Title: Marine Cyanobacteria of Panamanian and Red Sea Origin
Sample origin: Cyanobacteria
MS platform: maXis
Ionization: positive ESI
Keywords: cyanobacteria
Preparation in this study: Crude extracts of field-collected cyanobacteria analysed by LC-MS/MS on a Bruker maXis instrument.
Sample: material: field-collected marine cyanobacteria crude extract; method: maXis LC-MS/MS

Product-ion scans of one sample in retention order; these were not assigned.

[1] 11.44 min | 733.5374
ProductMz	abundance
733.546	100.0
271.079	19.3
181.048	16.0
731.490	10.2
495.334	9.2
500.394	8.8
730.522	8.8
191.068	8.4
413.259	8.1
505.486	7.2
152.077	7.1
167.126	7.1
338.917	7.1
729.604	7.1
341.279	7.0
235.059	5.9
254.070	5.6
253.073	5.5

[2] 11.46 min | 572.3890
ProductMz	abundance
572.392	100.0
202.123	11.2
248.129	9.7
230.119	7.1
460.268	6.9
512.372	5.6
266.141	5.0
569.430	4.9
400.241	4.4
288.119	4.3
348.140	3.6
161.131	3.0
221.143	3.0
513.374	2.8
570.434	2.7
249.136	2.6
264.190	2.6
477.366	2.6

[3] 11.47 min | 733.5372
ProductMz	abundance
733.538	100.0
253.073	20.3
189.054	14.7
731.490	14.7
271.077	14.6
391.283	12.9
207.062	11.7
163.072	11.4
731.542	11.2
235.071	10.7
184.071	9.9
393.286	8.9
392.292	8.7
254.084	8.0
123.077	7.4
238.105	7.4
474.374	7.2
207.163	7.1

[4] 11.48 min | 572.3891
ProductMz	abundance
572.392	100.0
248.126	12.2
202.122	10.6
288.120	8.8
220.133	8.8
460.265	8.1
400.245	8.0
348.142	7.1
266.140	5.2
512.367	5.2
175.113	4.9
230.119	4.3
513.379	3.5
461.265	2.8
249.132	2.8
317.172	2.7
174.128	2.6
203.128	2.6

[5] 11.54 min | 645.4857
ProductMz	abundance
645.490	100.0
643.443	17.3
643.284	10.2
235.130	9.1
642.512	8.8
338.339	8.1
360.346	7.9
212.166	7.0
312.328	6.0
642.442	5.9
486.353	5.3
309.209	5.2
379.212	4.9
587.406	4.9
478.323	4.8
266.147	4.7

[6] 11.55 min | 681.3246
ProductMz	abundance
681.324	100.0
594.313	41.9
565.285	27.3
677.495	26.1
595.321	21.9
580.292	15.4
338.341	15.1
678.500	14.8
679.495	14.4
491.206	13.2
493.257	13.2
340.341	12.3
339.343	11.9
593.304	10.3
575.255	9.7
622.204	9.4
520.134	9.0
576.264	8.5

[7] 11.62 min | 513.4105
ProductMz	abundance
513.410	100.0
511.363	24.9
413.271	8.5
435.248	8.4
219.066	8.3
511.245	8.3
261.230	7.7
143.018	7.2
155.070	6.1
493.431	5.5

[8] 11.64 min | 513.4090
ProductMz	abundance
513.411	100.0
511.362	47.2
133.085	7.2
146.118	6.3
510.298	5.4
446.326	4.9
153.075	4.9
430.434	4.9
510.848	3.8
511.161	3.3
511.258	3.3

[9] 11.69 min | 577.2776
ProductMz	abundance
503.244	100.0
577.280	84.5
549.286	69.3
504.246	37.7
476.220	31.3
421.237	24.1
550.291	17.4
521.258	15.4
477.261	11.8
575.426	9.4
488.251	6.9
505.252	6.9
551.289	6.4
420.232	5.6
465.246	5.5
475.248	5.5
460.220	5.3
488.211	5.3

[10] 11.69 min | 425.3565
ProductMz	abundance
425.360	100.0
409.410	11.2
165.088	8.9
229.165	7.1
423.229	6.8
168.104	6.5
411.365	6.3
298.109	5.9
128.064	5.8
135.112	5.5
173.126	4.9
423.197	3.9

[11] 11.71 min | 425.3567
ProductMz	abundance
425.359	100.0
175.112	10.3
109.105	5.3
133.103	4.1
411.362	3.9
400.241	3.5
161.098	3.2
159.118	2.2
229.149	2.2

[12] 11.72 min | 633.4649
ProductMz	abundance
633.468	100.0
561.279	12.5
177.057	8.3
146.120	6.4
631.420	4.3
577.458	3.8
207.135	3.7
266.188	3.6
334.275	3.0
462.232	2.5
460.226	2.5
200.101	2.4
335.267	2.4
171.063	2.3
178.065	2.2
533.266	2.2
476.309	2.1
313.274	2.1

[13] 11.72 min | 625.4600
ProductMz	abundance
625.463	100.0
623.397	6.8
485.335	5.7
243.118	5.2
542.890	4.4
177.115	3.4
494.423	3.2

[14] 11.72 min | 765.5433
ProductMz	abundance
765.548	100.0
500.399	14.1
762.598	14.1
625.458	12.4
761.570	12.2
236.148	11.9
184.074	10.2
265.116	9.4
305.106	9.1
763.517	9.1
501.398	9.0
763.461	8.3
424.248	7.3
761.506	6.4
189.092	6.1
125.135	6.0
239.152	6.0
245.079	5.7

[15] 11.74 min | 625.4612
ProductMz	abundance
625.466	100.0
623.398	4.9
114.128	4.8
493.418	4.1
340.359	4.1
322.188	4.0
472.437	3.9
622.291	3.7
161.112	3.7
208.029	3.7
623.433	3.7
494.428	3.6
622.475	3.4
189.103	3.3
237.164	3.3
180.103	3.2
611.485	3.1
623.298	2.5

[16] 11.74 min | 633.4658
ProductMz	abundance
633.469	100.0
561.284	30.2
177.054	11.6
562.286	9.7
607.285	4.7
507.326	4.3
563.300	4.2
461.234	4.1
145.028	3.8
631.437	3.6
631.448	3.6
577.451	3.3
547.846	3.3
473.240	2.8
518.248	2.8
534.258	2.8
462.241	2.7
459.206	2.6

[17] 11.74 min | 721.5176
ProductMz	abundance
721.522	100.0
719.478	4.2
718.546	3.8
391.284	3.7
241.134	3.5
460.403	2.9
717.541	2.3
279.159	2.2
663.470	2.2
529.345	2.1
530.339	2.1

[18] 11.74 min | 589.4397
ProductMz	abundance
589.443	100.0
211.057	11.8
587.411	11.7
479.264	9.8
481.278	7.8
337.151	6.3
463.297	5.5
535.331	5.4
199.108	5.3
543.377	5.2
145.120	5.1
440.275	4.9
480.302	4.6
156.079	4.4
171.066	3.9
111.037	3.7
309.134	3.7
193.048	3.6

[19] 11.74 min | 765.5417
ProductMz	abundance
765.548	100.0
763.472	9.9
500.398	8.9
236.146	7.9
762.578	7.5
593.466	6.5
763.588	6.4
625.460	6.3
201.128	6.2
555.577	5.9
244.177	5.7
626.467	5.6
762.479	5.6
206.137	5.4
283.125	5.4
347.167	4.3
439.386	4.0
335.219	3.9

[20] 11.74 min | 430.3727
ProductMz	abundance
430.378	100.0
175.113	41.7
173.134	27.5
427.370	24.4
393.345	18.9
229.174	17.3
159.117	16.4
189.125	16.0
247.210	15.2
157.101	14.0
131.085	13.8
227.182	13.3
275.275	12.7
185.131	12.3
91.062	12.1
125.059	11.9
149.131	11.9
412.367	11.3

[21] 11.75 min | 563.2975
ProductMz	abundance
563.302	100.0
535.296	11.9
435.254	9.3
536.304	8.3
447.219	7.3
535.284	7.1
434.248	3.4
507.274	3.3
448.216	3.2
436.256	2.8
517.262	2.7
461.236	2.5
462.240	2.4
534.260	2.0
448.253	1.8
561.287	1.8
463.249	1.7
518.267	1.5

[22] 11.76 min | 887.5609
ProductMz	abundance
885.553	100.0
887.564	75.8
609.270	49.4
610.272	33.7
549.247	18.4
608.264	14.3
591.263	10.9
550.253	10.1
575.269	8.6
592.254	8.4
515.238	7.9
825.519	7.1
560.240	6.7
548.248	6.3
551.245	6.2
576.269	5.5
531.233	5.2
611.268	4.9

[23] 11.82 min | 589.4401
ProductMz	abundance
589.444	100.0
503.242	5.0
479.259	4.7
177.092	3.4
213.075	3.3
587.373	3.1
156.076	3.0
155.067	2.8
111.041	2.7
463.298	2.6
167.072	2.3
421.251	2.2
149.061	2.1
195.065	2.1
464.310	2.0
151.041	1.9
406.216	1.9
225.113	1.7

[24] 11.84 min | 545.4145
ProductMz	abundance
545.418	100.0
293.159	6.1
543.374	4.8
142.059	3.5
319.161	3.3
419.275	3.1
420.274	3.0
202.091	2.9
537.257	2.8
121.101	2.1
293.135	2.1

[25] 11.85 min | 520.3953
ProductMz	abundance
520.399	100.0
250.144	19.1
192.106	11.7
518.375	11.5
251.148	10.4
149.101	10.1
173.098	9.9
191.109	9.3
479.342	8.0
163.111	7.7
296.153	7.2
271.146	6.9
190.122	6.5
232.134	6.4
209.111	5.9
473.405	5.7
278.136	5.5
506.460	5.4

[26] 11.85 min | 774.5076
ProductMz	abundance
774.513	100.0
772.501	29.6
295.118	18.7
602.366	14.6
334.166	14.2
715.508	12.5
714.493	11.4
662.378	11.3
717.453	10.3
288.156	10.2
490.246	10.2
231.103	9.4
519.294	9.1
249.108	8.6
277.110	8.6
542.344	8.3
329.162	8.1
771.493	8.0

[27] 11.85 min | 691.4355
ProductMz	abundance
691.440	100.0
251.090	51.0
205.085	34.0
689.510	28.5
325.162	14.6
688.478	13.0
632.416	11.8
579.319	10.6
519.294	10.0
308.161	9.2
223.099	9.0
269.100	8.8
689.435	8.5
467.182	8.2
480.346	7.2
125.064	7.0
233.087	6.9
244.167	6.8

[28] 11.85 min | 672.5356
ProductMz	abundance
294.132	100.0
672.540	74.6
133.086	49.6
655.507	47.8
135.080	45.2
529.361	42.1
276.124	39.0
251.127	35.1
223.091	33.8
335.221	31.2
669.533	29.8
669.339	29.4
669.430	29.0
336.221	27.6
367.185	27.2
291.122	26.3
670.526	26.3
251.095	25.9

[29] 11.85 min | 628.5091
ProductMz	abundance
485.345	100.0
359.204	98.6
628.511	93.9
171.092	62.8
625.467	56.7
626.414	56.1
486.345	49.3
626.479	48.0
184.135	47.3
185.118	44.6
194.011	39.9
611.477	39.9
163.116	39.2
305.145	38.5
543.399	36.5
507.330	33.8
360.212	31.1
259.124	29.7

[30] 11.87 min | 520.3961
ProductMz	abundance
520.400	100.0
250.145	18.9
296.150	15.3
397.312	11.9
278.137	11.5
232.135	11.3
251.146	9.4
479.348	9.4
191.104	8.2
271.152	8.2
517.372	7.7
408.275	7.6
502.467	7.0
192.116	6.5
218.119	6.3
190.119	5.7
362.268	5.6
149.097	5.3

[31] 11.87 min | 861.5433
ProductMz	abundance
415.176	100.0
693.367	67.7
527.300	64.8
471.236	49.3
749.427	41.8
694.365	39.7
472.247	39.1
637.304	35.8
861.554	31.6
416.179	30.5
731.423	26.8
441.297	25.5
638.316	24.6
581.239	23.3
529.306	22.9
528.304	22.0
563.224	21.7
163.110	20.7

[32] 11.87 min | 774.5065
ProductMz	abundance
774.513	100.0
772.488	25.0
715.503	19.9
316.156	18.5
306.171	17.6
714.490	16.9
332.142	15.6
712.488	14.7
295.116	14.3
602.357	12.4
277.105	10.5
314.136	10.3
259.089	9.9
249.107	9.7
328.154	9.5
717.440	8.8
260.162	8.3
296.116	8.2

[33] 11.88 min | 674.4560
ProductMz	abundance
674.460	100.0
335.222	42.3
294.135	39.8
672.545	32.9
421.265	27.0
656.529	23.2
482.322	22.9
397.469	21.6
529.364	21.3
177.131	20.1
672.446	19.4
361.231	19.1
560.440	19.1
391.279	18.8
671.479	18.8
83.976	17.9
504.322	17.6
251.097	16.9

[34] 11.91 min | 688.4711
ProductMz	abundance
251.092	100.0
519.294	35.3
205.087	31.3
688.476	30.1
269.103	26.1
631.419	25.1
233.081	23.0
223.097	19.7
686.457	19.7
252.099	19.3
407.170	18.1
579.314	16.6
576.350	13.3
133.098	11.5
177.091	10.8
325.167	9.9
207.100	9.0
632.435	7.9

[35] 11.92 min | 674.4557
ProductMz	abundance
674.461	100.0
252.096	33.3
335.217	31.9
230.117	30.9
207.102	28.8
502.319	26.4
672.541	26.4
316.211	22.6
529.368	21.9
295.144	20.5
520.853	19.8
672.911	19.1
251.092	18.8
287.146	17.4
294.181	16.3
391.278	16.0
269.099	14.2
672.628	14.2

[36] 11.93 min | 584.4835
ProductMz	abundance
441.324	100.0
581.399	100.0
250.177	70.4
584.490	55.9
315.176	53.8
582.320	53.1
161.128	52.4
186.084	51.7
582.409	51.7
569.459	49.0
568.452	46.9
211.062	45.5
122.099	44.1
193.051	44.1
142.079	40.0
498.272	40.0
360.274	39.3
463.306	35.2

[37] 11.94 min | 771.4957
ProductMz	abundance
771.503	100.0
334.171	23.9
714.490	23.6
493.273	22.1
519.297	15.9
306.172	12.4
242.154	12.3
654.464	10.6
715.499	10.6
494.290	9.8
354.182	9.6
352.176	9.4
121.102	9.3
335.163	9.0
769.533	8.4
542.347	8.3
261.219	8.1
431.300	8.1

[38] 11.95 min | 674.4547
ProductMz	abundance
674.462	100.0
477.307	79.2
294.128	53.6
253.108	40.0
295.142	36.6
293.171	36.2
672.528	36.2
417.299	34.0
119.088	27.2
562.316	27.2
276.124	26.8
320.303	25.5
175.131	24.7
250.144	24.7
87.914	24.3
208.138	24.3
478.332	23.4
671.456	23.4

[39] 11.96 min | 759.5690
ProductMz	abundance
759.577	100.0
647.452	21.3
500.388	4.6
536.328	4.6
648.449	4.3
535.323	4.1
184.074	4.0
236.147	3.1
649.457	2.9
651.461	2.8
518.432	2.3
517.310	2.2
736.486	2.0
190.013	2.0
589.427	2.0
666.389	2.0
607.390	1.9
756.575	1.9

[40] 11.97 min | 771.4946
ProductMz	abundance
714.491	100.0
334.164	71.6
288.159	63.3
306.171	36.1
286.137	35.2
316.152	34.9
771.505	33.5
260.165	33.0
519.303	29.0
769.524	27.0
270.149	26.7
289.168	26.4
272.164	25.3
408.238	24.1
654.466	23.9
767.653	23.0
246.152	22.2
490.254	21.6

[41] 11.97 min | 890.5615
ProductMz	abundance
887.567	100.0
888.573	47.4
609.271	47.0
886.558	33.7
610.272	23.2
591.260	14.4
549.248	13.7
608.262	11.7
592.264	10.1
548.249	7.6
550.255	6.4
559.233	5.9
531.242	5.6
890.564	4.3
611.268	3.8
577.249	3.8
575.264	3.6
521.257	3.2

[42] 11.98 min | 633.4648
ProductMz	abundance
633.469	100.0
631.448	6.4
243.118	6.2
630.455	5.7
521.327	5.5
631.399	5.5
494.333	4.8
617.463	4.7
111.040	4.4
111.111	4.4
150.807	4.4
171.061	4.4
547.356	3.3
507.327	3.1
631.945	3.1

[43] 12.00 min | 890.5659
ProductMz	abundance
887.567	100.0
609.271	83.3
888.573	66.9
886.558	46.4
608.263	23.2
591.261	23.0
610.272	22.4
549.249	17.6
592.265	14.7
890.575	11.9
531.241	9.4
550.254	8.3
548.239	6.9
504.239	5.7
611.279	5.3
475.216	4.6
560.235	4.6
503.242	4.5

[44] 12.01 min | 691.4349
ProductMz	abundance
691.439	100.0
689.478	42.6
688.477	39.0
251.091	37.1
269.102	21.8
205.086	13.5
233.079	12.2
628.460	11.2
252.092	11.1
223.094	8.4
516.327	8.2
187.073	7.9
519.288	7.3
631.415	6.5
177.088	6.2
308.146	6.0
571.401	5.1
576.352	5.1

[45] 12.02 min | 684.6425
ProductMz	abundance
628.455	100.0
684.649	85.7
262.146	83.8
516.333	74.1
494.343	71.0
290.140	70.3
308.149	67.3
576.346	62.0
216.142	35.3
251.094	34.2
244.138	32.7
265.254	32.7
305.171	32.3
161.062	30.8
233.074	30.1
514.309	29.3
629.452	27.4
576.243	25.9

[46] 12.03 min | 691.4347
ProductMz	abundance
691.443	100.0
688.473	82.1
251.091	53.7
689.480	53.4
205.087	16.2
233.080	15.1
308.148	14.6
262.141	12.1
516.326	11.9
576.353	9.9
628.456	9.9
269.101	9.6
519.293	9.3
629.462	9.2
687.464	8.5
518.336	8.4
632.426	8.1
252.095	7.2

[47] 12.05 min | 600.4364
ProductMz	abundance
225.074	100.0
207.066	48.4
411.272	35.9
545.376	27.6
433.255	23.8
179.070	22.1
161.061	20.1
151.073	14.3
299.148	13.0
490.318	13.0
493.280	12.8
412.273	12.7
133.064	11.8
189.056	8.8
597.469	8.6
523.397	8.5
321.123	8.4
596.585	7.6

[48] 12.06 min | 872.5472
ProductMz	abundance
872.553	100.0
593.272	37.1
372.176	27.7
390.195	21.0
533.257	20.9
812.515	20.5
813.548	17.9
605.394	16.0
869.569	14.6
595.274	13.8
326.179	13.7
870.567	13.1
594.280	12.9
592.263	11.1
391.191	9.7
327.177	9.3
405.241	9.1
868.517	8.8

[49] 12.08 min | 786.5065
ProductMz	abundance
786.512	100.0
346.167	25.7
318.174	17.7
328.159	12.1
726.488	11.4
728.529	10.4
300.165	9.1
305.154	9.1
254.158	9.0
784.412	8.6
783.554	8.0
177.116	7.5
674.383	7.5
679.388	7.3
727.505	7.2
323.152	7.0
763.367	6.7
163.076	6.6

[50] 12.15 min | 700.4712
ProductMz	abundance
700.477	100.0
320.152	23.0
640.449	18.3
274.146	13.3
588.349	12.2
528.331	10.3
256.133	10.1
416.206	9.1
246.147	9.0
641.462	7.9
321.150	7.6
292.153	7.5
529.334	6.9
228.133	6.8
302.140	6.0
247.146	6.0
589.367	5.3
275.124	5.2

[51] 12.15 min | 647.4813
ProductMz	abundance
647.483	100.0
645.490	12.2
644.948	7.6
644.523	7.2
645.410	7.2
105.903	5.1
503.329	4.6
645.601	3.9
521.358	3.8
630.607	3.5

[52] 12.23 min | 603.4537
ProductMz	abundance
603.456	100.0
601.425	16.4
600.422	14.1
463.299	9.4
172.067	8.1
109.080	7.9
301.149	7.9
250.211	7.5
489.578	7.5
243.089	7.4
337.152	5.4
199.093	5.3
225.074	5.3
313.270	5.1
475.334	4.9
435.231	4.8
488.313	4.8

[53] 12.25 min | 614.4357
ProductMz	abundance
614.438	100.0
502.312	22.7
503.321	14.3
390.191	12.7
391.189	7.4
612.468	6.4
413.204	4.8
504.319	4.8
225.044	4.6
122.098	3.9
611.442	3.9
612.589	3.8
190.905	3.6
372.172	3.3
311.254	3.1
373.182	3.1

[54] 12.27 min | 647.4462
ProductMz	abundance
647.450	100.0
535.323	24.1
536.330	10.8
423.199	9.6
537.325	4.3
517.315	4.1
405.189	3.5
645.477	3.4
200.097	3.1
645.592	2.6
424.200	2.4
109.101	2.3
177.057	2.3
406.187	2.1
517.394	2.1
311.079	1.8
357.903	1.7
407.199	1.7

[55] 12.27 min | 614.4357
ProductMz	abundance
614.438	100.0
502.314	30.5
390.186	15.1
503.321	9.6
428.236	5.0
372.182	3.9
221.078	2.7
391.187	2.7
612.468	2.3
611.307	2.1
135.080	2.1
154.090	2.0
448.247	2.0
316.116	1.7
239.089	1.7
157.099	1.6
373.204	1.6
558.383	1.6

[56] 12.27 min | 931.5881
ProductMz	abundance
931.592	100.0
565.242	44.8
593.273	36.9
607.255	29.8
653.297	25.3
566.254	21.1
503.242	17.4
594.279	14.3
885.550	14.1
504.245	11.8
886.546	10.7
654.305	8.7
800.548	8.6
606.243	8.3
521.254	8.1
567.292	7.6
608.255	7.3
799.553	6.6

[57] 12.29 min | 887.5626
ProductMz	abundance
887.565	100.0
609.270	79.5
885.549	56.8
610.271	34.8
549.245	30.2
608.261	26.4
591.259	20.8
592.262	18.6
611.272	9.7
827.531	8.5
593.273	7.9
550.248	7.0
531.239	6.7
536.244	6.3
548.239	6.0
828.547	5.0
607.297	4.4
535.247	4.1

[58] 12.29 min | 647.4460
ProductMz	abundance
647.449	100.0
535.321	14.4
405.184	7.9
423.206	5.1
645.545	4.8
177.051	4.7
536.324	4.6
644.539	3.6
645.485	3.6
518.312	3.3
215.142	3.1
537.334	3.0
645.412	2.8
434.829	2.7
156.071	2.7
631.512	2.6
183.063	2.6
293.068	2.6

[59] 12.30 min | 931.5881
ProductMz	abundance
931.592	100.0
653.294	33.2
565.245	30.2
593.273	28.2
607.249	21.0
654.298	18.5
503.244	15.8
885.549	14.3
566.247	11.6
594.279	9.7
606.244	9.0
886.550	7.5
608.260	7.3
521.255	6.4
567.285	6.3
522.259	6.1
799.552	5.7
547.247	5.7

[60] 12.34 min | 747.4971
ProductMz	abundance
747.501	100.0
469.281	33.4
519.284	15.2
745.516	8.7
709.376	8.3
295.112	7.7
743.524	7.6
285.241	7.4
517.340	6.5
684.139	6.1
745.468	6.0
124.083	5.9
219.098	5.2
520.328	5.1
340.161	4.9
744.599	4.9
745.841	4.9
633.360	4.8

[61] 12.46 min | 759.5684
ProductMz	abundance
759.572	100.0
757.545	23.9
647.453	17.3
535.325	11.8
423.196	8.8
757.620	6.7
236.150	6.5
648.456	6.3
184.074	5.7
481.117	4.8
311.185	4.7
161.095	4.6
288.187	4.4
756.523	4.4
246.151	4.3
486.273	3.9
656.496	3.6
360.231	3.2

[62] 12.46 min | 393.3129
ProductMz	abundance
393.317	100.0
268.181	28.2
253.162	13.5
123.117	7.9
269.189	6.5
241.152	5.7
391.243	5.7
173.105	5.2
169.106	5.0
270.204	5.0
215.149	4.7
344.269	4.7
196.129	4.6
209.130	4.4
160.083	4.3
214.147	4.1
242.175	4.0
226.174	3.8

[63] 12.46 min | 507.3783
ProductMz	abundance
507.380	100.0
469.336	16.1
470.329	9.5
505.380	5.2

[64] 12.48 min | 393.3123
ProductMz	abundance
393.316	100.0
268.180	19.8
269.191	12.7
253.161	8.7
391.199	8.4
149.022	5.7
175.107	5.5
267.175	5.2
199.110	5.1
241.159	4.8
391.243	4.7
214.130	4.6
391.309	4.5
267.992	4.3
157.096	3.9
211.156	3.7
109.104	3.6
185.130	3.5

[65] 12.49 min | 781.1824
ProductMz	abundance
781.189	100.0
778.662	18.3
356.068	17.8
300.065	16.3
372.108	15.9
359.023	14.4
299.056	14.2
374.095	13.9
777.547	13.3
355.068	13.1
447.116	12.7
371.096	12.2
445.117	11.5
357.069	11.4
617.509	11.0
503.126	10.7
373.106	10.1
339.280	9.8

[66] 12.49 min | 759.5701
ProductMz	abundance
759.575	100.0
647.450	17.2
517.308	10.6
500.383	10.2
756.664	9.0
591.379	8.7
757.540	8.2
757.203	7.9
188.150	7.4
153.131	7.3
518.431	5.9
755.614	5.6
491.312	5.5
519.443	5.5
648.447	5.3
756.392	5.3
498.374	5.0
535.327	5.0

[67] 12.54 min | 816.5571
ProductMz	abundance
816.559	100.0
813.561	84.1
323.111	59.5
814.548	50.0
759.484	42.4
760.498	36.6
305.103	36.3
565.404	29.3
283.112	29.0
259.092	28.7
237.117	27.4
445.276	26.8
647.382	25.9
236.150	25.6
756.529	23.2
788.098	22.3
275.067	20.4
705.420	20.1

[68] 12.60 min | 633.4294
ProductMz	abundance
633.434	100.0
521.310	34.4
631.443	21.9
524.330	15.1
523.327	11.4
522.313	11.1
630.483	10.5
409.187	8.4
202.022	8.3
237.906	8.2
240.066	7.7
393.191	6.9
631.620	6.0
577.368	5.7
403.246	5.6
630.578	5.6
410.186	5.3

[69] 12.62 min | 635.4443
ProductMz	abundance
635.452	100.0
633.439	76.3
523.323	36.6
521.310	18.8
524.329	14.7
522.317	9.0
449.243	7.1
222.139	5.9
214.147	5.6
525.302	4.6
505.284	4.5
337.125	4.4
632.470	4.4
404.253	4.3
410.178	4.1
633.232	4.0

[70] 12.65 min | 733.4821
ProductMz	abundance
733.486	100.0
279.087	18.9
621.358	12.7
673.468	10.7
561.340	10.3
235.097	8.4
207.100	8.3
730.522	6.2
449.210	5.7
622.367	5.4
297.098	5.1
474.375	5.1
731.529	5.1
674.463	4.5
261.075	4.5
562.340	3.6
191.071	3.3
236.150	3.2

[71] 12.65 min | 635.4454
ProductMz	abundance
635.447	100.0
633.435	48.9
523.323	19.2
524.325	8.0
521.304	7.2
409.185	6.6
395.295	5.1
591.437	5.1
632.435	4.2
633.185	4.2
522.317	3.9
579.377	3.2
523.390	3.2

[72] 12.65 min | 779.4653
ProductMz	abundance
779.473	100.0
529.350	46.9
747.447	35.6
748.454	17.9
279.157	12.9
775.527	12.6
530.362	8.7
511.333	8.5
776.552	7.2
777.561	7.1
775.624	7.0
531.357	6.6
153.082	6.2
724.509	5.5
749.448	5.5
249.108	4.8
613.344	4.7
473.269	4.1

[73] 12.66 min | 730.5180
ProductMz	abundance
279.087	100.0
673.461	82.0
561.337	67.6
730.520	64.7
235.098	47.1
297.095	43.3
621.361	43.0
207.102	25.9
233.080	24.8
449.215	24.3
506.275	22.8
622.367	21.9
539.364	21.6
189.089	21.4
261.077	20.7
251.091	18.7
617.399	18.5
217.083	18.3

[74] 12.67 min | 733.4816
ProductMz	abundance
733.484	100.0
279.084	20.5
673.462	14.1
561.335	13.7
621.361	8.9
297.099	8.5
730.522	8.2
235.095	6.5
189.090	6.0
731.525	5.6
251.093	5.4
280.092	5.1
674.469	4.8
233.078	4.6
261.079	4.5
509.223	4.4
207.101	4.1
622.368	3.7
